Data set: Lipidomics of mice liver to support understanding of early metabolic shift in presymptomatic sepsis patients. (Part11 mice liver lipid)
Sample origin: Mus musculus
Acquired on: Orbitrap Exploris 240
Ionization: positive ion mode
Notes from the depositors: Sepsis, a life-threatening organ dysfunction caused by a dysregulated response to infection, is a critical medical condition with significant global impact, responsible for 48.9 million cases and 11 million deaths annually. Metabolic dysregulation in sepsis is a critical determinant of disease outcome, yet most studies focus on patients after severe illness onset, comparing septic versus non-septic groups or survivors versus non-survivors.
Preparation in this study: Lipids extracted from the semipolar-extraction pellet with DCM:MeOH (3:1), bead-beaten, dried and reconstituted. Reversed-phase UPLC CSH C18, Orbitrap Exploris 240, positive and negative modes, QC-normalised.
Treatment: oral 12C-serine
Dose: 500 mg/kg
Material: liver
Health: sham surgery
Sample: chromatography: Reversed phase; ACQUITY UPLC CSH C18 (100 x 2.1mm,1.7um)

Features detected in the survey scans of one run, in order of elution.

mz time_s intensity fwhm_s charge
851.390 368 1.2e6 7 -
875.178 368 1.2e6 9 -
212.566 368 1.1e6 7 -
227.451 368 1.0e6 7 -
213.065 368 8.5e5 7 -
835.229 368 7.5e5 5 -
281.051 368 5.2e5 4 -
851.114 369 1.5e6 7 -
285.010 369 1.4e6 5 -
876.266 369 1.0e6 5 -
225.043 369 8.8e5 7 -
223.064 369 7.1e5 7 -
213.060 369 6.5e5 5 -
212.810 369 5.1e5 6 -
299.062 370 2.6e6 6 -
864.266 370 2.5e6 7 1
877.262 370 2.3e6 8 -
359.029 370 1.8e6 6 -
268.978 370 1.6e6 5 -
857.202 370 9.2e5 7 -
212.816 370 8.0e5 6 -
763.512 370 8.5e5 6 -
227.448 370 6.4e5 5 -
389.397 370 4.9e5 14 -
764.544 371 1.1e6 7 -
777.233 371 7.9e5 14 -
913.199 372 6.2e5 4 -
762.507 372 1.9e6 6 -
564.251 372 7.4e5 5 -
565.252 373 4.5e5 5 -
753.051 373 3.4e5 5 -
655.247 374 4.2e5 5 -
350.893 374 3.2e5 4 -
656.245 374 3.0e5 4 -
519.139 374 9.1e5 7 1
222.113 374 2.3e5 20 -
610.189 375 3.9e5 5 1
282.905 375 3.2e5 29 -
484.384 375 2.5e5 4 -
582.473 375 6.0e5 6 1
609.188 375 6.0e5 7 -
654.246 375 5.9e5 5 -
258.098 375 2.1e5 17 -
716.230 376 4.5e5 7 1
751.583 376 3.2e5 5 -
482.405 377 2.9e5 29 -
707.169 377 1.4e6 8 1
579.106 377 6.0e5 6 -
564.074 377 3.1e5 8 -
242.121 377 2.8e5 7 -
475.003 377 2.3e5 4 -
779.234 377 2.2e5 24 -
866.523 378 1.2e6 9 -
758.277 378 1.0e6 3 1
728.231 378 6.2e5 6 -
729.231 378 4.9e5 7 -
862.509 378 4.6e5 7 1
890.576 378 4.2e5 7 -
835.535 378 2.9e5 7 2
855.659 378 2.9e5 4 -
924.493 378 2.8e5 4 -
703.173 378 2.4e5 5 -
851.544 378 2.2e5 7 -
514.395 378 2.0e5 12 -
864.229 379 1.0e6 8 -
866.226 379 8.1e5 8 1
801.544 379 6.4e5 5 2
580.106 379 3.7e5 6 -
856.491 379 3.3e5 8 -
858.131 379 3.0e5 5 1
903.520 379 3.0e5 7 -
468.389 379 2.9e5 25 -
438.379 379 2.6e5 27 -
969.257 379 2.4e5 8 1
850.545 379 2.2e5 6 -
848.514 379 2.1e5 10 -
440.358 379 2.0e5 20 -
426.343 379 1.9e5 12 -
912.196 379 1.0e6 7 -
750.507 379 9.8e5 7 1
726.530 379 9.7e5 7 1
740.547 379 7.1e5 5 1
563.074 379 6.2e5 7 -
410.762 379 5.8e5 6 2
805.050 379 5.5e5 5 -
840.624 379 4.9e5 5 1
203.081 379 4.9e5 5 -
793.559 379 4.8e5 3 -
940.230 379 4.3e5 8 1
801.162 379 4.1e5 7 1
987.215 379 2.9e5 11 1
475.741 379 2.8e5 7 -
361.366 379 2.1e5 7 -
872.539 380 8.8e5 7 1
819.170 380 8.1e5 6 -
867.523 380 8.1e5 7 1
820.174 380 7.9e5 5 1
904.589 380 6.0e5 7 1
681.472 380 5.0e5 6 1
790.533 380 4.4e5 3 -
966.528 380 3.9e5 7 1
996.479 380 2.4e5 7 -
729.122 380 2.3e5 4 -
913.199 381 9.4e5 5 1
938.531 381 6.0e5 7 1
934.510 381 5.6e5 8 1
889.526 381 3.1e5 5 -
787.585 381 2.2e5 5 -
865.227 381 9.6e5 8 -
902.519 381 4.0e5 7 -
986.213 381 3.2e5 12 -
943.227 381 2.5e5 5 -
868.225 381 2.3e5 4 -
778.231 383 3.6e5 20 -
769.897 383 2.2e5 6 -
857.589 383 3.3e5 10 1
736.490 384 2.8e5 5 1
450.431 385 2.7e5 6 1
856.584 385 5.2e5 9 -
655.247 385 2.9e5 9 1
760.200 387 8.6e5 7 1
522.150 387 4.3e5 7 -
892.259 389 3.4e5 6 1
654.247 389 4.6e5 9 -
593.157 389 2.4e5 6 -
808.486 390 3.5e5 6 -
719.229 390 3.3e5 7 -
854.567 390 3.0e5 15 1
670.240 390 2.2e5 8 -
848.473 390 1.9e5 4 -
786.504 391 8.4e5 8 1
736.240 391 3.5e5 8 -
730.159 391 2.2e5 6 -
232.928 391 2.1e5 11 -
355.070 391 2.0e5 18 -
758.276 391 2.7e6 7 1
845.121 391 3.8e5 5 -
770.140 391 3.6e5 6 1
729.141 391 2.7e5 5 -
802.471 391 2.3e5 5 -
476.004 391 2.1e5 6 -
787.074 391 2.0e5 5 -
716.229 392 1.4e6 7 1
579.106 392 1.4e6 7 1
835.593 392 4.6e5 5 -
655.194 392 4.5e5 6 1
769.139 392 4.4e5 6 -
774.252 392 2.8e5 8 1
563.074 393 1.7e6 7 1
652.146 393 1.1e6 6 -
653.144 393 8.1e5 6 1
612.163 393 6.9e5 7 1
684.203 393 3.5e5 7 -
727.235 393 2.6e5 4 -
228.105 393 2.3e5 26 -
477.002 393 2.2e5 6 -
728.229 393 2.3e6 8 1
651.145 393 1.6e6 7 -
475.004 393 4.9e5 7 -
728.141 393 4.7e5 8 -
816.591 393 3.3e5 9 -
581.105 394 5.5e5 7 -
703.133 394 4.3e5 4 -
792.575 394 3.0e5 12 -
762.274 394 3.2e5 8 -
709.207 394 2.2e5 7 -
496.421 394 2.1e5 11 -
908.494 394 2.1e5 6 -
223.064 394 1.9e5 14 -
570.547 395 1.5e6 6 1
814.537 395 8.9e5 12 1
840.506 395 3.2e5 8 -
775.547 395 3.0e5 3 -
806.519 395 2.2e5 5 -
759.590 396 2.2e6 5 1
912.197 396 1.1e6 12 -
742.561 396 8.9e5 5 1
798.530 396 6.1e5 6 1
968.260 396 3.1e5 5 -
722.513 396 2.9e5 4 -
570.458 396 2.6e5 28 -
857.589 396 2.5e5 6 -
882.600 396 8.7e5 6 1
914.196 396 8.2e5 12 1
788.521 396 6.8e5 7 1
397.754 396 6.7e5 5 2
300.145 396 5.2e5 31 -
777.569 396 2.9e5 3 -
970.260 396 2.1e5 8 -
392.256 396 2.0e5 3 -
790.537 397 2.5e6 6 1
766.531 397 2.4e6 10 -
752.522 397 2.1e6 7 -
370.355 397 1.4e6 9 -
715.510 397 8.1e5 12 -
730.537 397 4.2e5 10 -
331.248 397 4.0e5 8 -
940.229 397 3.9e5 8 1
214.918 397 3.3e5 7 -
338.342 398 2.6e5 9 -
